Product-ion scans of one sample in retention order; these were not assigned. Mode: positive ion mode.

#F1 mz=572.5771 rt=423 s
(133.0853, 1000), (177.1123, 600), (124.0800, 461), (102.0665, 438), (146.0932, 361),
(155.0985, 320), (221.1381, 315), (199.1252, 270), (168.1065, 178), (144.0764, 164),
(166.0908, 157), (243.1522, 144), (188.1036, 139), (210.1151, 125), (265.1632, 107),
(232.1301, 88), (190.1199, 84), (117.0902, 78), (212.1334, 51), (309.1934, 50),
(131.0692, 49), (254.1426, 46), (276.1553, 41), (134.0893, 40), (111.0720, 39),
(175.0983, 38), (287.1769, 38), (178.1150, 36)

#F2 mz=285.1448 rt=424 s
(120.0801, 1000), (272.0307, 535), (105.0324, 201), (220.0885, 180), (191.0858, 174),
(192.0932, 152), (121.0838, 151), (131.0499, 132), (193.0973, 107), (244.0353, 99),
(166.0855, 95), (221.0894, 87), (285.1445, 85), (170.0366, 79), (211.1441, 79),
(130.0644, 77), (142.0405, 73), (115.0544, 70), (205.0964, 70), (273.0338, 69),
(202.0793, 55), (117.0692, 54), (269.0701, 54), (203.0850, 54), (128.0689, 51),
(141.0707, 51), (238.0861, 50), (271.0620, 50)

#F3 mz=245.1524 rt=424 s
(141.0699, 1000), (117.0692, 963), (120.0800, 869), (115.0532, 822), (160.0401, 715),
(103.0525, 523), (168.1376, 510), (155.0846, 436), (154.0760, 376), (131.0498, 369),
(128.0620, 362), (168.0796, 309), (152.0927, 262), (198.0577, 235), (119.0851, 232),
(142.0729, 228), (196.0388, 208), (153.0726, 191), (190.1226, 191), (118.0684, 188),
(124.0756, 185), (156.0451, 181), (130.0648, 174), (152.0591, 174), (104.0501, 171),
(155.0602, 161), (158.0964, 161), (129.0700, 154)

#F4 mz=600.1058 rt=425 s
(133.0852, 1000), (177.1121, 689), (124.0800, 465), (155.0985, 377), (221.1385, 345),
(102.0666, 334), (146.0931, 334), (199.1251, 267), (243.1512, 187), (265.1646, 170),
(168.1069, 154), (166.0897, 115), (144.0764, 86), (188.1028, 82), (190.1197, 78),
(309.1904, 78), (131.0692, 62), (232.1296, 56), (117.0903, 56), (175.0958, 56),
(210.1160, 54), (254.1430, 54), (134.0889, 42), (178.1152, 40), (287.1768, 35),
(212.1330, 35), (353.2167, 31), (111.0720, 30)

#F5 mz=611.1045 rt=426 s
(133.0854, 1000), (177.1121, 650), (124.0799, 432), (102.0664, 320), (221.1384, 312),
(155.0989, 308), (146.0932, 296), (199.1254, 249), (166.0903, 161), (168.1070, 141),
(243.1513, 139), (144.0761, 138), (265.1644, 136), (188.1030, 130), (190.1202, 94),
(210.1158, 93), (232.1293, 71), (117.0900, 67), (309.1903, 62), (254.1423, 59),
(134.0889, 56), (131.0696, 55), (175.0958, 46), (279.8404, 39), (178.1155, 39),
(276.1563, 37), (287.1764, 35), (212.1327, 35)

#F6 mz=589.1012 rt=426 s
(133.0852, 1000), (177.1121, 648), (124.0796, 476), (102.0664, 388), (155.0984, 385),
(221.1385, 369), (146.0932, 280), (199.1254, 266), (243.1518, 183), (168.1071, 181),
(265.1640, 109), (166.0903, 99), (188.1022, 88), (210.1160, 79), (144.0759, 78),
(190.1193, 73), (134.0881, 72), (309.1923, 71), (131.0697, 61), (117.0903, 58),
(287.1777, 49), (175.0953, 43), (279.8406, 42), (178.1144, 41), (232.1318, 35),
(353.2155, 31), (212.1325, 24), (200.1275, 24)

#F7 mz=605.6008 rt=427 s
(133.0853, 1000), (177.1122, 619), (124.0797, 487), (221.1385, 348), (146.0931, 302),
(199.1252, 290), (155.0986, 287), (102.0663, 279), (166.0901, 261), (188.1033, 223),
(144.0768, 196), (168.1068, 183), (265.1640, 165), (232.1299, 122), (243.1511, 117),
(210.1177, 103), (254.1420, 88), (117.0902, 79), (190.1199, 79), (309.1902, 77),
(212.1329, 70), (134.0883, 58), (276.1562, 56), (131.0695, 52), (111.0716, 45),
(286.1065, 42), (175.0966, 39), (353.2169, 38)

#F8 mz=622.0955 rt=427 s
(133.0852, 1000), (177.1122, 633), (124.0799, 490), (102.0662, 360), (221.1382, 316),
(155.0988, 308), (146.0930, 308), (199.1251, 243), (243.1513, 177), (265.1649, 160),
(168.1069, 136), (144.0761, 126), (188.1027, 123), (166.0899, 113), (117.0903, 89),
(190.1201, 84), (210.1167, 81), (622.0974, 72), (232.1292, 69), (309.1905, 58),
(131.0697, 55), (175.0960, 54), (134.0882, 51), (254.1426, 44), (287.1753, 43),
(276.1558, 43), (212.1331, 40), (111.0720, 38)

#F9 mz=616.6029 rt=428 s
(133.0852, 1000), (177.1121, 655), (124.0800, 452), (221.1384, 343), (102.0662, 327),
(146.0932, 316), (155.0986, 278), (166.0903, 244), (144.0765, 233), (199.1247, 218),
(188.1027, 179), (265.1650, 152), (168.1071, 133), (243.1508, 132), (210.1166, 128),
(232.1295, 112), (254.1416, 76), (117.0899, 73), (131.0693, 71), (309.1899, 64),
(190.1204, 61), (287.1691, 54), (175.0961, 52), (276.1552, 50), (134.0879, 46),
(111.0722, 45), (279.8190, 44), (301.8427, 37)

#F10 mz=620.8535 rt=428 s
(133.0852, 1000), (177.1121, 732), (124.0799, 461), (102.0664, 389), (155.0986, 380),
(221.1385, 349), (199.1251, 330), (146.0931, 327), (243.1512, 185), (168.1068, 183),
(265.1650, 172), (166.0896, 91), (190.1198, 83), (188.1028, 80), (144.0773, 79),
(309.1901, 74), (117.0904, 74), (131.0700, 71), (134.0882, 69), (210.1163, 58),
(254.1425, 53), (111.0716, 49), (178.1152, 49), (175.0970, 48), (232.1292, 48),
(212.1322, 40), (279.8387, 37), (287.1756, 36)

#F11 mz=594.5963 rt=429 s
(133.0856, 1000), (124.0798, 650), (177.1117, 627), (221.1386, 416), (146.0927, 411),
(102.0660, 352), (168.1061, 310), (155.0985, 271), (199.1260, 234), (144.0767, 226),
(166.0901, 193), (188.1028, 177), (190.1187, 139), (254.1426, 120), (175.0957, 100),
(287.1766, 85), (232.1303, 81), (309.1905, 81), (243.1515, 78), (276.1566, 76),
(117.0890, 73), (210.1173, 70), (265.1637, 68), (178.1161, 65), (131.0684, 56),
(325.6725, 55), (173.0799, 53), (191.7680, 52)

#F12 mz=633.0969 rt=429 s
(133.0853, 1000), (177.1121, 741), (124.0799, 491), (221.1386, 369), (155.0986, 366),
(102.0664, 342), (146.0931, 340), (199.1252, 319), (265.1644, 186), (168.1070, 181),
(243.1510, 174), (166.0902, 119), (144.0765, 102), (210.1159, 91), (190.1196, 85),
(188.1033, 83), (309.1913, 80), (117.0901, 77), (131.0696, 71), (633.1023, 67),
(134.0883, 63), (175.0962, 53), (254.1423, 51), (232.1292, 46), (111.0714, 44),
(113.0590, 43), (178.1157, 41), (287.1776, 41)

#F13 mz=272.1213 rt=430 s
(256.0368, 1000), (228.0419, 346), (200.0466, 224), (257.0403, 180), (95.0844, 97),
(144.0566, 78), (171.0443, 76), (239.0355, 75), (186.0305, 68), (211.0392, 60),
(229.0459, 50), (172.0515, 49), (255.0288, 46), (155.0484, 43), (241.0492, 39),
(154.0403, 39), (227.0330, 39), (201.0508, 35), (183.0437, 32), (182.0366, 29),
(159.0446, 28), (173.0568, 27), (119.0840, 25), (105.0327, 24), (115.0535, 22),
(105.0685, 22), (116.0616, 21)

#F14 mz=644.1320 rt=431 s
(133.0853, 1000), (177.1122, 711), (124.0800, 401), (221.1384, 354), (102.0664, 342),
(146.0932, 329), (155.0988, 323), (199.1253, 298), (243.1515, 216), (265.1646, 188),
(168.1070, 169), (190.1203, 105), (188.1026, 99), (117.0900, 90), (144.0766, 85),
(166.0905, 83), (309.1906, 77), (131.0699, 76), (232.1293, 66), (175.0961, 63),
(210.1171, 60), (212.1333, 58), (134.0886, 53), (254.1419, 50), (279.8389, 49),
(287.1759, 40), (178.1159, 34), (353.2173, 31)

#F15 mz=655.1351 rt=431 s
(133.0853, 1000), (177.1123, 671), (124.0799, 355), (155.0985, 315), (102.0663, 298),
(221.1381, 297), (146.0931, 290), (199.1255, 252), (243.1514, 183), (265.1650, 174),
(168.1063, 171), (144.0763, 130), (166.0897, 119), (188.1027, 92), (117.0902, 91),
(210.1160, 89), (190.1197, 88), (309.1902, 67), (254.1423, 64), (131.0693, 63),
(134.0884, 60), (232.1290, 60), (175.0967, 49), (353.2161, 43), (212.1333, 38),
(111.0719, 36), (339.0478, 36), (276.1555, 33)

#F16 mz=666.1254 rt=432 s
(133.0853, 1000), (177.1121, 627), (124.0801, 378), (102.0664, 314), (221.1387, 303),
(155.0986, 283), (146.0931, 260), (199.1252, 218), (243.1515, 171), (168.1068, 163),
(166.0900, 162), (265.1645, 150), (144.0769, 142), (666.1237, 105), (188.1029, 103),
(190.1197, 98), (210.1166, 85), (117.0906, 82), (232.1294, 79), (309.1908, 70),
(254.1421, 69), (131.0702, 59), (134.0883, 51), (212.1334, 49), (276.1554, 48),
(353.2170, 47), (235.7927, 43), (175.0963, 42)

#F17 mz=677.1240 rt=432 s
(133.0853, 1000), (177.1119, 629), (124.0800, 370), (221.1387, 297), (155.0986, 297),
(102.0663, 292), (146.0932, 262), (199.1252, 243), (677.1303, 197), (144.0762, 188),
(166.0902, 177), (168.1069, 172), (265.1650, 165), (188.1029, 155), (243.1512, 149),
(210.1163, 104), (232.1289, 101), (117.0904, 100), (254.1425, 91), (309.1907, 88),
(190.1196, 79), (131.0697, 76), (134.0886, 64), (175.0963, 52), (178.1154, 45),
(276.1562, 44), (212.1330, 44), (353.2169, 43)

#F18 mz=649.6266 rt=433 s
(133.0854, 1000), (177.1122, 697), (102.0665, 370), (124.0800, 347), (146.0930, 329),
(221.1384, 327), (155.0980, 318), (166.0892, 239), (199.1255, 177), (144.0765, 162),
(210.1158, 161), (168.1070, 155), (190.1201, 145), (232.1284, 145), (243.1506, 140),
(265.1652, 139), (188.1038, 120), (339.0477, 114), (131.0695, 107), (117.0899, 98),
(254.1418, 76), (309.1918, 73), (276.1556, 56), (111.0715, 51), (175.0965, 46),
(647.6155, 46), (257.8138, 41), (201.1115, 40)

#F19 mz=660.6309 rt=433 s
(133.0853, 1000), (177.1120, 609), (124.0799, 355), (221.1382, 327), (155.0984, 324),
(146.0938, 301), (102.0661, 290), (199.1250, 277), (168.1070, 189), (243.1505, 189),
(144.0765, 183), (265.1642, 161), (166.0900, 157), (188.1032, 135), (210.1153, 104),
(117.0891, 99), (309.1901, 76), (254.1430, 75), (190.1198, 71), (232.1301, 68),
(131.0692, 57), (279.8176, 50), (276.1552, 49), (175.0970, 45), (279.8409, 42),
(287.1729, 42), (134.0893, 41), (178.1148, 39)

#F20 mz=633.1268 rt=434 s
(133.0855, 1000), (177.1124, 763), (124.0794, 515), (146.0927, 474), (102.0668, 390),
(155.0983, 343), (221.1379, 334), (168.1078, 267), (243.1494, 224), (265.1629, 189),
(188.1034, 185), (144.0763, 164), (166.0895, 161), (232.1299, 135), (175.0971, 122),
(117.0906, 105), (199.1264, 91), (175.0338, 88), (134.0897, 87), (309.1898, 72),
(190.1201, 61), (210.1146, 58), (279.8423, 54), (276.1547, 53), (219.1203, 51),
(630.3626, 51), (199.0917, 47), (131.0682, 47)

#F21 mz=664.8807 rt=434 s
(133.0853, 1000), (177.1123, 682), (124.0800, 458), (221.1382, 355), (102.0665, 352),
(146.0931, 337), (155.0990, 271), (199.1252, 249), (265.1649, 214), (243.1511, 195),
(168.1068, 190), (144.0765, 125), (166.0893, 108), (117.0904, 101), (190.1212, 94),
(212.1325, 86), (210.1159, 83), (131.0690, 76), (188.1024, 74), (254.1436, 68),
(309.1902, 67), (175.0967, 65), (232.1285, 49), (287.1758, 49), (221.1149, 45),
(111.0723, 41), (134.0884, 41), (323.8687, 40)

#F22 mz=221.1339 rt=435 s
(134.9562, 1000), (115.0530, 398), (103.0543, 322), (208.1009, 271), (107.0471, 265),
(128.0605, 255), (135.0107, 230), (142.0307, 209), (208.9954, 199), (105.0676, 179),
(172.0783, 179), (112.0423, 173), (146.0625, 173), (151.1200, 168), (183.0459, 163),
(106.9260, 158), (114.9730, 153), (178.0549, 153), (99.0801, 148), (145.0634, 148),
(109.9918, 143), (122.0219, 143), (142.0766, 143), (149.1157, 143), (152.9675, 143),
(161.1326, 143), (187.0201, 143), (118.0413, 138)

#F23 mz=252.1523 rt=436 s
(105.0313, 1000), (120.0791, 812), (105.0678, 747), (226.0849, 618), (207.1487, 527),
(106.0640, 457), (158.0287, 446), (103.0539, 430), (115.0534, 430), (134.9779, 382),
(148.9926, 371), (128.0661, 349), (118.0648, 344), (143.0577, 323), (148.1110, 317),
(107.0819, 312), (114.1005, 285), (164.0533, 280), (131.0861, 269), (152.1404, 269),
(248.2024, 269), (97.0644, 263), (165.0546, 263), (98.0684, 236), (155.0587, 231),
(117.0554, 226), (227.0880, 226), (178.0777, 220)

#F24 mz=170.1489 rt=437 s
(128.0614, 1000), (129.0692, 261), (155.0599, 236), (127.0537, 176), (115.0532, 115),
(157.0647, 58), (107.0489, 46), (102.0460, 34), (114.0554, 34), (145.0649, 31),
(150.0902, 29), (103.0535, 27)

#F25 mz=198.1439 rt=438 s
(128.0618, 1000), (153.0698, 987), (152.0612, 758), (115.0537, 529), (129.0679, 508),
(155.0844, 368), (143.0845, 340), (98.0577, 238), (154.0758, 236), (155.0609, 229),
(117.0676, 199), (157.0647, 143), (110.0601, 138), (181.0645, 136), (116.0618, 132),
(127.0542, 129), (97.0391, 125), (137.0710, 115), (134.9538, 107), (107.0482, 100),
(116.9999, 95), (120.0790, 95), (124.1122, 91), (171.0921, 81), (141.0673, 73),
(153.0227, 72), (96.9822, 70), (178.1236, 70)

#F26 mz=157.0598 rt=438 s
(128.0613, 1000), (115.0535, 611), (117.0697, 398), (127.0533, 200), (155.0598, 173),
(129.0682, 163), (116.0603, 90), (103.0534, 74), (141.0692, 69), (144.0570, 56),
(131.0841, 46), (102.0456, 35), (118.0723, 35), (126.0463, 27), (130.0721, 26),
(113.0684, 26), (145.0626, 23), (105.0437, 21)

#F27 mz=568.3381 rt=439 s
(133.0854, 1000), (177.1124, 553), (102.0663, 503), (391.1217, 481), (124.0800, 474),
(146.0936, 359), (221.1388, 324), (155.0988, 284), (215.0380, 241), (199.1256, 194),
(168.1070, 161), (243.1517, 155), (392.1258, 128), (233.0480, 127), (565.9786, 106),
(144.0769, 98), (166.0893, 95), (265.1642, 91), (188.1033, 89), (566.3155, 80),
(553.2197, 77), (390.1560, 67), (190.1196, 64), (407.1808, 64), (232.1290, 58),
(566.6476, 56), (210.1172, 51), (552.2316, 46)

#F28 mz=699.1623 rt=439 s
(133.0854, 1000), (177.1127, 762), (221.1392, 575), (124.0800, 426), (102.0664, 324),
(155.0986, 281), (199.1255, 253), (243.1514, 241), (166.0912, 180), (146.0930, 169),
(188.1023, 153), (254.1422, 139), (168.1071, 138), (450.1942, 129), (219.1228, 115),
(190.1191, 106), (309.1915, 103), (144.0763, 98), (210.1167, 96), (134.0876, 95),
(117.0888, 90), (451.1894, 88), (232.1319, 87), (175.0944, 85), (265.1622, 83),
(131.0692, 73), (235.7911, 70), (221.1157, 65)

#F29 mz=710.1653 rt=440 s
(133.0850, 1000), (177.1120, 562), (102.0665, 447), (221.1396, 415), (124.0796, 382),
(155.0990, 302), (166.0911, 219), (188.1025, 204), (199.1256, 203), (117.0897, 195),
(243.1504, 181), (144.0769, 173), (168.1060, 168), (190.1192, 160), (210.1167, 152),
(134.0883, 142), (146.0945, 127), (221.1194, 123), (212.1333, 116), (254.1417, 114),
(450.1879, 108), (232.1295, 106), (265.1423, 106), (265.1652, 105), (276.1581, 98),
(664.5040, 76), (157.0861, 75), (309.8580, 75)

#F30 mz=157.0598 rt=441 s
(128.0614, 1000), (155.0601, 195), (129.0674, 164), (127.0536, 161), (102.0453, 70),
(115.0535, 64), (126.0459, 41), (145.0639, 29), (117.0689, 25), (129.0445, 21)

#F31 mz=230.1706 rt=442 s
(146.1171, 1000), (212.1067, 586), (156.0804, 300), (129.0688, 283), (184.0756, 210),
(184.1126, 198), (141.0693, 189), (115.0535, 121), (136.0761, 114), (128.0613, 99),
(117.0689, 91), (170.1546, 79), (154.0865, 77), (213.1107, 70), (147.1206, 53),
(185.1151, 51), (182.0823, 51), (157.0845, 50), (155.0609, 49), (144.0443, 44),
(170.0964, 40), (143.0723, 35), (120.0437, 34), (168.0810, 32), (116.0488, 31),
(130.0700, 31), (142.0733, 29), (157.0654, 27)

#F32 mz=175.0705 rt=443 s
(128.0613, 1000), (129.0681, 342), (155.0599, 203), (127.0536, 140), (115.0534, 117),
(157.0647, 84), (117.0691, 64), (130.0726, 35), (102.0454, 31), (107.0480, 30),
(145.0641, 25), (156.0631, 20), (103.0528, 20)

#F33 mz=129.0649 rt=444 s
(102.0457, 1000), (127.0529, 927), (129.0675, 801), (126.0465, 547), (103.0529, 433),
(105.0436, 188), (116.0622, 141), (115.0571, 97), (101.0379, 68), (103.0791, 57),
(119.0492, 57), (98.0144, 55), (125.0390, 49), (100.0288, 40), (102.0743, 40),
(97.0048, 27), (105.0686, 27)

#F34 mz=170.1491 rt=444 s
(128.0614, 1000), (129.0692, 315), (155.0598, 213), (127.0536, 144), (157.0644, 98),
(115.0533, 94), (145.0644, 30), (107.0480, 29), (102.0454, 29)

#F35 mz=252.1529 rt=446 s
(119.0487, 1000), (129.0692, 627), (107.0485, 607), (120.0507, 490), (118.0633, 402),
(104.0489, 347), (130.0643, 285), (202.1227, 276), (135.0427, 250), (120.0804, 234),
(160.0620, 212), (128.0618, 193), (134.0589, 188), (105.0326, 161), (169.0312, 156),
(106.0639, 154), (213.0176, 149), (132.1019, 147), (203.1265, 143), (155.0599, 133),
(157.0652, 131), (103.0532, 129), (124.0952, 124), (107.0873, 122), (174.1280, 110),
(157.0851, 108), (135.0684, 92), (146.0585, 92)

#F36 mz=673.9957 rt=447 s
(133.0853, 1000), (177.1122, 577), (124.0797, 510), (102.0663, 318), (146.0934, 308),
(221.1381, 275), (155.0983, 260), (199.1253, 214), (144.0764, 182), (166.0899, 166),
(168.1069, 166), (243.1512, 146), (188.1034, 127), (265.1645, 127), (190.1196, 119),
(210.1161, 112), (232.1290, 102), (117.0904, 92), (131.0694, 65), (309.1905, 64),
(254.1431, 64), (175.0968, 58), (134.0882, 57), (212.1347, 44), (276.1561, 40),
(287.1754, 38), (298.1696, 38), (235.7940, 37)

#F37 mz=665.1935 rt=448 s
(133.0852, 1000), (177.1123, 622), (124.0801, 526), (146.0932, 426), (102.0663, 354),
(221.1382, 345), (155.0986, 270), (199.1249, 239), (168.1071, 194), (188.1027, 185),
(243.1508, 180), (265.1651, 170), (166.0897, 164), (190.1194, 153), (144.0765, 150),
(210.1160, 149), (309.1905, 100), (232.1291, 90), (254.1422, 87), (117.0902, 73),
(235.7938, 57), (134.0890, 56), (353.2178, 52), (279.8222, 46), (175.0960, 45),
(212.1324, 38), (397.0890, 37), (131.0706, 36)

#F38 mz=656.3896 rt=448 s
(133.0856, 1000), (177.1119, 620), (124.0802, 486), (102.0665, 308), (146.0933, 290),
(221.1388, 262), (155.0986, 255), (166.0897, 235), (199.1253, 217), (188.1025, 200),
(168.1069, 195), (210.1161, 146), (144.0761, 144), (243.1511, 142), (232.1285, 137),
(265.1641, 117), (653.4694, 112), (190.1206, 101), (654.3658, 90), (117.0904, 86),
(134.0882, 80), (178.1147, 74), (309.1923, 73), (287.1758, 71), (654.0320, 65),
(131.0703, 61), (212.1336, 60), (654.4716, 60)

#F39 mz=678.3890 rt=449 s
(133.0853, 1000), (177.1123, 614), (124.0800, 475), (146.0932, 383), (102.0665, 374),
(221.1382, 320), (155.0982, 271), (199.1254, 259), (168.1069, 202), (166.0902, 180),
(144.0757, 162), (243.1513, 159), (188.1030, 154), (265.1649, 152), (210.1166, 126),
(117.0897, 114), (232.1298, 88), (131.0696, 85), (309.1913, 79), (190.1198, 73),
(254.1425, 70), (134.0882, 67), (212.1325, 59), (175.0959, 43), (353.2161, 42),
(178.1148, 40), (276.1554, 38), (235.7934, 38)

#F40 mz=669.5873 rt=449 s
(133.0852, 1000), (177.1119, 633), (124.0801, 440), (102.0666, 351), (221.1386, 338),
(146.0930, 321), (155.0986, 297), (144.0766, 193), (199.1250, 177), (188.1034, 172),
(166.0897, 157), (243.1511, 143), (168.1059, 129), (210.1159, 127), (265.1645, 123),
(117.0899, 120), (190.1199, 118), (232.1293, 94), (131.0701, 76), (221.1192, 66),
(175.0966, 63), (309.1896, 62), (134.0894, 59), (254.1413, 53), (178.1140, 52),
(276.1553, 52), (212.1322, 51), (235.7941, 47)

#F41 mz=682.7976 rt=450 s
(133.0851, 1000), (177.1124, 594), (124.0799, 398), (102.0665, 342), (146.0931, 338),
(221.1379, 281), (155.0985, 244), (166.0901, 204), (188.1033, 198), (199.1254, 186),
(144.0768, 180), (210.1164, 157), (168.1072, 138), (265.1645, 126), (243.1518, 125),
(190.1198, 105), (254.1416, 105), (117.0897, 102), (309.1905, 83), (232.1291, 82),
(178.1149, 79), (131.0691, 63), (235.7935, 63), (212.1334, 62), (287.1788, 53),
(276.1548, 52), (134.0888, 47), (175.0965, 46)

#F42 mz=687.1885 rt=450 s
(133.0853, 1000), (177.1120, 633), (124.0798, 529), (102.0663, 329), (146.0932, 313),
(221.1375, 283), (155.0982, 274), (168.1068, 217), (265.1654, 193), (166.0900, 188),
(199.1254, 169), (243.1512, 127), (144.0770, 122), (232.1293, 117), (188.1038, 115),
(190.1197, 105), (117.0906, 101), (210.1165, 91), (683.3806, 90), (131.0696, 75),
(254.1428, 75), (683.7164, 74), (134.0882, 70), (212.1329, 63), (178.1169, 61),
(175.0959, 60), (684.0450, 58), (276.1543, 57)

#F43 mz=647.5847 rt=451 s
(133.0856, 1000), (177.1122, 737), (124.0799, 517), (146.0934, 413), (221.1390, 342),
(102.0661, 316), (300.0894, 261), (155.0987, 257), (168.1064, 238), (166.0900, 191),
(199.1256, 181), (188.1009, 172), (144.0760, 158), (117.0900, 132), (190.1201, 131),
(243.1512, 128), (265.1650, 114), (210.1161, 93), (170.0806, 89), (232.1292, 74),
(254.1424, 73), (355.2705, 64), (309.1830, 62), (134.0892, 58), (161.1176, 52),
(276.1562, 52), (172.2042, 49), (131.0699, 47)

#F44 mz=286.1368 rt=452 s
(133.0604, 1000), (252.1129, 438), (116.0336, 304), (155.1426, 303), (172.1693, 278),
(143.0598, 260), (114.0904, 242), (95.0846, 218), (253.1181, 155), (284.1399, 143),
(99.0068, 141), (98.0227, 122), (224.1168, 98), (272.0323, 63), (137.1322, 53),
(156.1460, 53), (134.0628, 43), (270.1711, 36), (144.0618, 36), (254.1239, 35),
(115.0953, 34), (117.0698, 33), (138.1355, 24), (98.0701, 23), (113.0420, 21),
(129.0687, 21)

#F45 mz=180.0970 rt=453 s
(120.0795, 1000), (117.0689, 948), (103.0534, 766), (115.0532, 597), (101.0028, 183),
(129.0653, 159), (128.0615, 151), (118.0709, 128), (106.0642, 85), (121.0637, 80),
(136.0960, 72), (153.0697, 69), (121.0832, 68), (124.0232, 68), (141.0701, 68),
(108.0815, 62), (132.0795, 62), (157.0653, 59), (105.0426, 54), (124.9908, 51),
(126.9651, 51), (145.9882, 51), (97.9681, 47), (123.0883, 45), (136.0757, 45),
(168.0940, 45), (107.9958, 44), (116.9710, 42)

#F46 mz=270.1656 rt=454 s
(130.0640, 1000), (112.0745, 740), (174.0376, 654), (239.1169, 482), (156.0471, 442),
(105.0325, 240), (100.0752, 179), (117.0677, 172), (143.0609, 150), (115.0527, 128),
(240.1212, 126), (131.0670, 125), (144.0439, 106), (165.0693, 96), (129.0706, 91),
(123.0438, 87), (158.0605, 86), (176.0517, 86), (142.0631, 84), (172.1696, 79),
(184.1133, 72), (173.0310, 69), (120.0800, 68), (141.0607, 59), (184.0739, 54),
(144.0643, 53), (170.0586, 53), (175.0383, 50)

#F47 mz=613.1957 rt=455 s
(133.0851, 1000), (177.1124, 578), (124.0798, 558), (102.0662, 465), (146.0935, 348),
(155.0984, 318), (221.1382, 295), (199.1249, 213), (166.0901, 182), (168.1070, 173),
(190.1193, 134), (188.1033, 128), (144.0768, 122), (243.1517, 110), (117.0904, 99),
(210.1163, 93), (265.1648, 88), (134.0884, 70), (309.1896, 69), (232.1290, 68),
(254.1429, 68), (175.0970, 67), (131.0695, 67), (111.0716, 61), (212.1339, 55),
(178.1163, 48), (460.2723, 43), (299.1656, 36)

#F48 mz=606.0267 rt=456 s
(133.0852, 1000), (177.1122, 713), (124.0799, 583), (102.0665, 467), (146.0932, 407),
(155.0992, 298), (221.1380, 290), (168.1070, 244), (199.1255, 217), (166.0898, 159),
(190.1192, 147), (265.1650, 146), (144.0763, 133), (243.1510, 115), (188.1033, 111),
(210.1158, 102), (232.1299, 95), (117.0905, 92), (131.0697, 71), (299.1660, 66),
(178.1161, 58), (212.1330, 56), (134.0884, 54), (111.0717, 53), (309.1894, 51),
(276.1551, 46), (254.1430, 44), (175.0961, 41)

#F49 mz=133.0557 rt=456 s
(103.0526, 1000), (108.0135, 169), (131.1176, 144), (131.0843, 134), (102.0463, 127),
(107.9979, 116), (129.0441, 109), (95.0481, 106), (128.0631, 99), (126.9682, 77),
(128.9642, 74), (105.0450, 67), (107.0748, 67), (130.1583, 67), (104.1328, 63),
(131.0513, 63), (106.9918, 53), (109.0497, 49), (130.0674, 46)

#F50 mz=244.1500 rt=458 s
(128.0699, 1000), (214.1094, 922), (142.0854, 523), (143.0695, 461), (97.0639, 384),
(213.1018, 358), (115.0742, 313), (125.0592, 306), (110.0588, 253), (119.0482, 248),
(240.1024, 236), (157.0862, 229), (170.1166, 220), (160.0966, 213), (100.0747, 194),
(120.0794, 166), (136.0628, 158), (97.0272, 156), (137.0703, 150), (159.0919, 146),
(185.1084, 137), (184.1333, 115), (215.1126, 113), (101.0577, 108), (212.1268, 105),
(129.0720, 92), (130.0635, 89), (241.1068, 89)

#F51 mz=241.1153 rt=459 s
(214.1101, 1000), (128.0701, 849), (143.0697, 482), (213.1028, 358), (125.0597, 336),
(142.0866, 313), (97.0634, 270), (115.0740, 230), (152.0625, 195), (215.1156, 188),
(194.0975, 183), (225.0779, 182), (101.0579, 175), (160.0967, 175), (170.1174, 171),
(239.0939, 145), (137.0701, 141), (110.0595, 139), (97.0273, 136), (115.0529, 134),
(157.0851, 134), (185.1061, 130), (130.0646, 129), (100.0748, 124), (187.0869, 115),
(117.0692, 107), (120.0793, 106), (212.1292, 99)

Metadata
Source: Photorhabdus or Xenorhabdus
Instrument: impact
Preparation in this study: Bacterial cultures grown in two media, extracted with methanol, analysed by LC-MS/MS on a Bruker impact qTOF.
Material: bacterial culture extract
Extract: methanol
Method: Bruker impact qTOF LC-MS/MS
Data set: PhotoXeno Thai screen
